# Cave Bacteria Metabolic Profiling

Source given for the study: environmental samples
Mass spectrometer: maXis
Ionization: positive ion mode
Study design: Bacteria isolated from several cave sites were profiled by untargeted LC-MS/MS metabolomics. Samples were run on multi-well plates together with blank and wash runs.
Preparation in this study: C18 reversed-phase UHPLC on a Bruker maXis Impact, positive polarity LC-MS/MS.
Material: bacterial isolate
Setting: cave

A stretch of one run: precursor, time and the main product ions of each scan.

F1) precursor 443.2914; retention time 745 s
TALL (> 30 %) | 200.2356 443.2910
MEDIUM (10–30 %) | 201.2380
SHORT (≤ 10 %) | 186.1182 186.2104 189.7697 200.1912 219.0896 236.0773 256.2956 257.1046 282.8803 336.0340 345.1720 351.2700 386.1383 397.2793 404.6747 410.1715 417.6854 441.4879

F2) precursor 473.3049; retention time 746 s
TALL (> 30 %) | 200.2356
MEDIUM (10–30 %) | 201.2388 473.3026
SHORT (≤ 10 %) | 130.1602 270.3129

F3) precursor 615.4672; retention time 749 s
TALL (> 30 %) | 270.3130
MEDIUM (10–30 %) | 200.2347 271.3147
SHORT (≤ 10 %) | 272.3148

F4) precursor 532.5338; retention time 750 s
TALL (> 30 %) | 270.3124
MEDIUM (10–30 %) | 200.2379 271.3176 298.3457
SHORT (≤ 10 %) | 184.2032 186.2189 256.3008 257.3030 272.3170

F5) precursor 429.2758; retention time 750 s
TALL (> 30 %) | 429.2760
MEDIUM (10–30 %) | 158.9563 200.2359 334.1201 384.2852
SHORT (≤ 10 %) | 130.1509 150.1109 158.2028 203.7989 366.3109 371.2350 400.1212 425.9154 427.2004 427.3278

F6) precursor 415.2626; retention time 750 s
TALL (> 30 %) | 200.2348 415.2618
MEDIUM (10–30 %) | 201.2360 201.2403
SHORT (≤ 10 %) | 61.9359 98.9757 129.0466 130.1561 158.1903 200.0113 201.9868 205.8385 358.0492 371.2274 413.1882 413.3175 413.3943

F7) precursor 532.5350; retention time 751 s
TALL (> 30 %) | 270.3126
MEDIUM (10–30 %) | 200.2343 271.3169
SHORT (≤ 10 %) | 186.2216 201.2373 256.2975 298.3436

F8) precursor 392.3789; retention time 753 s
TALL (> 30 %) | 200.2361
MEDIUM (10–30 %) | 116.1407 201.2407
SHORT (≤ 10 %) | 202.2393 270.3153

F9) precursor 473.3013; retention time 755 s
TALL (> 30 %) | 200.2359
MEDIUM (10–30 %) | 201.2392 473.3023
SHORT (≤ 10 %) | 270.3130

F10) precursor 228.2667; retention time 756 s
TALL (> 30 %) | 116.1440 228.2657
MEDIUM (10–30 %) | 74.9557 99.9690 119.9652 120.9647 144.1688 146.1795 154.1538 186.2220
SHORT (≤ 10 %) | 117.1449 118.9662 132.9621 138.1599 145.1790 146.0281 147.9561 151.0769 182.0861 184.2023 186.0965 191.8125

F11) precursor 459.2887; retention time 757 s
TALL (> 30 %) | 200.2359
MEDIUM (10–30 %) | 270.3114 459.2849
SHORT (≤ 10 %) | 201.2353 228.2725

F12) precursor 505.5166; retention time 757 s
TALL (> 30 %) | 270.3133
MEDIUM (10–30 %) | 200.2351 271.3154
SHORT (≤ 10 %) | 201.2392 242.2820 503.3098

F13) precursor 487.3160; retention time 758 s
TALL (> 30 %) | 200.2365 487.3177
MEDIUM (10–30 %) | 144.1740 201.2386 270.3098
SHORT (≤ 10 %) | 228.2636 271.3156

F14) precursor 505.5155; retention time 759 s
TALL (> 30 %) | 270.3120
MEDIUM (10–30 %) | 200.2350 271.3171
SHORT (≤ 10 %) | 228.2645 242.2804 503.3100

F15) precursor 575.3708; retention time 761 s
TALL (> 30 %) | 200.2343 228.2650 270.3131 271.3162 575.3699
MEDIUM (10–30 %) | 201.2388 299.3430
SHORT (≤ 10 %) | 115.9672 186.2185 188.1658 191.8125 202.2411 219.0160 229.2679 243.2997 255.0560 256.2988 271.0971 298.3543 300.0430 465.4739 531.2454

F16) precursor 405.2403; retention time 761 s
TALL (> 30 %) | 130.1580 200.2366
MEDIUM (10–30 %) | 74.0122 131.1602 144.1699 172.2083 186.2151 242.2811 244.2308
SHORT (≤ 10 %) | 70.9074 128.1517 132.1085 132.1610 201.2363 270.3184 271.3200 307.2579 403.1886 403.3083 403.3443

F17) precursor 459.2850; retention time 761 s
TALL (> 30 %) | 200.2365
MEDIUM (10–30 %) | 201.2401 270.3110 459.2859

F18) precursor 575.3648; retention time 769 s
TALL (> 30 %) | 200.2351 228.2642 270.3114 271.3142 575.3677
MEDIUM (10–30 %) | 242.2773
SHORT (≤ 10 %) | 102.0366 130.1600 131.8869 144.1701 148.1496 186.2195 199.1913 201.2330 201.2384 243.2811 270.1913 298.3447 299.3534 361.3328 520.2114 527.4039

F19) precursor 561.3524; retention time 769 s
TALL (> 30 %) | 270.3078 561.3528
MEDIUM (10–30 %) | 91.8778 200.2361 201.2458 214.2435 242.2811 298.3372
SHORT (≤ 10 %) | 165.9408 173.1329 215.2318 218.1353 219.9083 256.3010 257.2895 300.3426 437.8243 475.8233 477.8059 552.7817 557.5261 559.3613

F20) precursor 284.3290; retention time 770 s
TALL (> 30 %) | 186.2199 284.3265
MEDIUM (10–30 %) | 102.1259 192.8714 210.8794 220.8658 238.8810
SHORT (≤ 10 %) | 71.0933 98.9678 100.1093 116.9690 126.9664 163.0269 163.8503 172.2023 174.2174 174.8687 214.2130 228.2624 228.9039 240.2670 256.8895

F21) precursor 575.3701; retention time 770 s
TALL (> 30 %) | 200.2353 228.2644 270.3132 575.3695
MEDIUM (10–30 %) | 229.2736 242.2766 271.3146 298.3469
SHORT (≤ 10 %) | 85.1008 155.0237 158.1836 169.0639 184.2113 184.9296 187.2344 227.8671 259.8978 261.7693 299.3504 531.9466 573.3862 573.4247

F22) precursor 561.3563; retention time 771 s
TALL (> 30 %) | 200.2332 561.3525
MEDIUM (10–30 %) | 184.2032 192.0245 256.2988 259.2989 270.3127 271.3141 298.3440 299.3558 441.7929 495.8228
SHORT (≤ 10 %) | 130.1566 186.2144 214.2450 240.2676 242.2189 272.3189 326.3827 552.9874 558.1223 559.3956

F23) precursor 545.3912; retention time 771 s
TALL (> 30 %) | 200.2359
MEDIUM (10–30 %) | 201.2392 270.3121

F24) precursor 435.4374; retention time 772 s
TALL (> 30 %) | 200.2356
MEDIUM (10–30 %) | 201.2382 270.3117
SHORT (≤ 10 %) | 116.1425

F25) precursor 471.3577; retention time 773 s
TALL (> 30 %) | 200.2358
MEDIUM (10–30 %) | 201.2351
SHORT (≤ 10 %) | 131.0277

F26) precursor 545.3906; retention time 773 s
TALL (> 30 %) | 200.2360
MEDIUM (10–30 %) | 201.2395 270.3118

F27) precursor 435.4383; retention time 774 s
TALL (> 30 %) | 200.2359
MEDIUM (10–30 %) | 201.2385 270.3130
SHORT (≤ 10 %) | 271.3268

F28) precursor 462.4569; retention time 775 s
TALL (> 30 %) | 200.2355
MEDIUM (10–30 %) | 201.2382 270.3128

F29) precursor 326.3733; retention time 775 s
TALL (> 30 %) | 214.2525 326.3726
MEDIUM (10–30 %) | 102.1332 128.9608 215.8893 220.8680 223.8848 233.8932
SHORT (≤ 10 %) | 115.9608 130.1562 134.9729 202.8493 212.2415 215.2475 227.1834 227.8671 238.8918 239.1443 252.9114 261.8980 263.9834 320.0467

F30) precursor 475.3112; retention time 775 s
TALL (> 30 %) | 200.2352
MEDIUM (10–30 %) | 201.2392 473.3052
SHORT (≤ 10 %) | 116.1428 242.2837

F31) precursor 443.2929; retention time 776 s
TALL (> 30 %) | 200.2347 443.2921
MEDIUM (10–30 %) | 201.2376
SHORT (≤ 10 %) | 172.2030 184.1870 192.1871 202.2411 270.3057 274.1428 397.1565 397.2754 436.0128 440.4527 441.2039 441.3292

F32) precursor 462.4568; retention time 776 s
TALL (> 30 %) | 200.2353
MEDIUM (10–30 %) | 201.2398 270.3131

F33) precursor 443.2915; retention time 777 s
TALL (> 30 %) | 200.2357 443.2897
MEDIUM (10–30 %) | 270.3188
SHORT (≤ 10 %) | 51.0708 116.1407 172.1978 190.8062 201.2377 223.1389 228.2586 277.8911 320.2387 353.1053 375.2288 441.2749

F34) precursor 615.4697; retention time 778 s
TALL (> 30 %) | 270.3123
MEDIUM (10–30 %) | 200.2365 271.3152
SHORT (≤ 10 %) | 186.2225

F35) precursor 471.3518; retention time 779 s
TALL (> 30 %) | 200.2361
SHORT (≤ 10 %) | 94.8858 128.1382 201.2441 205.0095 270.3091 277.9043

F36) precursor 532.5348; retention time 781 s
TALL (> 30 %) | 270.3133
MEDIUM (10–30 %) | 200.2371 271.3149
SHORT (≤ 10 %) | 184.2080 186.2218 201.2422 256.3004 298.3386

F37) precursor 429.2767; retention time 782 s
TALL (> 30 %) | 429.2723
MEDIUM (10–30 %) | 200.2341 201.2399
SHORT (≤ 10 %) | 128.1427 130.1600 144.1725 158.1903 160.9852 171.0105 198.2162 240.0181 270.3024 275.9725 306.2274 347.2209 382.2033 385.2638 387.2327 427.3401

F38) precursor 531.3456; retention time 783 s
TALL (> 30 %) | 270.3126
MEDIUM (10–30 %) | 200.2356 271.3159 531.3402
SHORT (≤ 10 %) | 201.2387 256.2986

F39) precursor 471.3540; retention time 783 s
TALL (> 30 %) | 200.2354
MEDIUM (10–30 %) | 201.2431
SHORT (≤ 10 %) | 128.1394 215.0335 256.2914

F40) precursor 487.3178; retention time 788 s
TALL (> 30 %) | 200.2352 487.3159
MEDIUM (10–30 %) | 201.2379 242.2753 270.3110
SHORT (≤ 10 %) | 116.1428 137.9357 144.1733 200.1490 202.2403 228.2691 245.0453 272.3127 299.3616 332.9258 429.3477

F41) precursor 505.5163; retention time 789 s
TALL (> 30 %) | 270.3128
MEDIUM (10–30 %) | 200.2373 271.3157
SHORT (≤ 10 %) | 228.2701 242.2820

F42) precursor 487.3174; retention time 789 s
TALL (> 30 %) | 200.2363 487.3185
MEDIUM (10–30 %) | 144.1736 186.2131 201.2371 228.2726 270.3124 271.3186
SHORT (≤ 10 %) | 116.1385 128.0303 130.8913 134.9729 198.9501 201.8625 243.2005 256.2989 284.2058 298.3445 369.1812 447.3377 463.4390 485.7869

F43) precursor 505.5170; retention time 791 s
TALL (> 30 %) | 270.3131
MEDIUM (10–30 %) | 200.2359 271.3162
SHORT (≤ 10 %) | 186.2202 242.2798 503.3124

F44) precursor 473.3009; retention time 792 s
TALL (> 30 %) | 200.2361
MEDIUM (10–30 %) | 201.2379 473.3002

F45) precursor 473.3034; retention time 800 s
TALL (> 30 %) | 200.2353
MEDIUM (10–30 %) | 201.2393 473.3019

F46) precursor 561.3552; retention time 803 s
TALL (> 30 %) | 561.3486
MEDIUM (10–30 %) | 128.1540 130.1668 200.2337 201.2332 214.2589 215.2533 244.2308 257.2926 270.1586 270.3109 271.3211 298.3429 299.3535 300.2875 441.7924 555.8799
SHORT (≤ 10 %) | 218.1403 243.2935 244.1345 439.8063 477.8290

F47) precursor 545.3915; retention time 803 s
TALL (> 30 %) | 200.2361
MEDIUM (10–30 %) | 201.2397 270.3122

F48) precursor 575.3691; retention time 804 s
TALL (> 30 %) | 200.2384 228.2666 270.3133 575.3698
MEDIUM (10–30 %) | 128.1405 130.1555 271.3173 298.3427 313.1992 529.3732
SHORT (≤ 10 %) | 116.1471 123.1101 170.9377 184.1978 186.2179 201.2389 229.2688 272.3225 284.3298 300.3475 400.2285 550.1397

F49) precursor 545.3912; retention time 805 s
TALL (> 30 %) | 200.2362
MEDIUM (10–30 %) | 201.2376 270.3131

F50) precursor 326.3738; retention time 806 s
TALL (> 30 %) | 214.2510 326.3729
MEDIUM (10–30 %) | 115.9589 200.2380 215.8862 222.8599 228.8884 232.9055 234.8968
SHORT (≤ 10 %) | 128.9654 202.8578 211.8710 212.2357 212.8791 215.2522 230.8533 232.8567 233.8992 233.9320 240.8748 245.8856 246.8878

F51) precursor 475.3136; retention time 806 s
TALL (> 30 %) | 200.2358
MEDIUM (10–30 %) | 201.2386 473.2995
SHORT (≤ 10 %) | 130.1563 242.2787

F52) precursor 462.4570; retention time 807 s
TALL (> 30 %) | 200.2354
MEDIUM (10–30 %) | 201.2391 270.3126
SHORT (≤ 10 %) | 271.3164

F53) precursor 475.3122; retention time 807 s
TALL (> 30 %) | 200.2358
MEDIUM (10–30 %) | 201.2396 473.3010
SHORT (≤ 10 %) | 242.2814

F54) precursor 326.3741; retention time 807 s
TALL (> 30 %) | 200.2333 214.2507 326.3752
MEDIUM (10–30 %) | 102.1229 115.9595 238.8779 239.8796 242.2776 253.9030
SHORT (≤ 10 %) | 100.9552 103.1197 116.1388 130.1577 160.9725 201.2360 215.8622 215.8950 221.8640 232.8639 233.8981 243.8767 245.8692

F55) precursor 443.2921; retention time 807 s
TALL (> 30 %) | 200.2357 443.2910
MEDIUM (10–30 %) | 130.1555 201.2389 270.3024 275.9031
SHORT (≤ 10 %) | 144.1677 202.2354 263.2315 273.1432 285.1046 287.0579 311.1552 319.9187 335.0981 396.2578 401.2750 427.3031 436.4985 439.1146

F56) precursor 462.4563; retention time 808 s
TALL (> 30 %) | 200.2358
MEDIUM (10–30 %) | 201.2375 270.3122
SHORT (≤ 10 %) | 228.2675

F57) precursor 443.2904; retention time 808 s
TALL (> 30 %) | 200.2374 443.2913
MEDIUM (10–30 %) | 201.2411
SHORT (≤ 10 %) | 132.0217 172.2109 184.2005 246.0265 270.3089 274.9794 297.2331 337.1937 359.0880 398.2506 441.1956

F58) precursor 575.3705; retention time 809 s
TALL (> 30 %) | 200.2357 229.2701 270.3130 575.3644
MEDIUM (10–30 %) | 54.0303 144.1677 201.2347 224.8525 228.2660 242.2859 243.2970 271.3168 273.3338 298.3388 386.4039 563.3800
SHORT (≤ 10 %) | 121.0040 150.0890 230.2708 265.8405 269.2870 314.2959

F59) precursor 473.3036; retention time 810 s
TALL (> 30 %) | 200.2355
MEDIUM (10–30 %) | 201.2397 473.2987
SHORT (≤ 10 %) | 270.3142

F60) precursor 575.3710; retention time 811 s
TALL (> 30 %) | 200.2338 228.2673 270.3123 575.3707
MEDIUM (10–30 %) | 130.1600 201.2390 242.2758 271.3203 298.3446
SHORT (≤ 10 %) | 86.0920 104.9953 222.1216 229.0628 229.2675 230.9983 244.3022 270.7242 272.3397 273.1432 299.3456 314.3047 573.3876
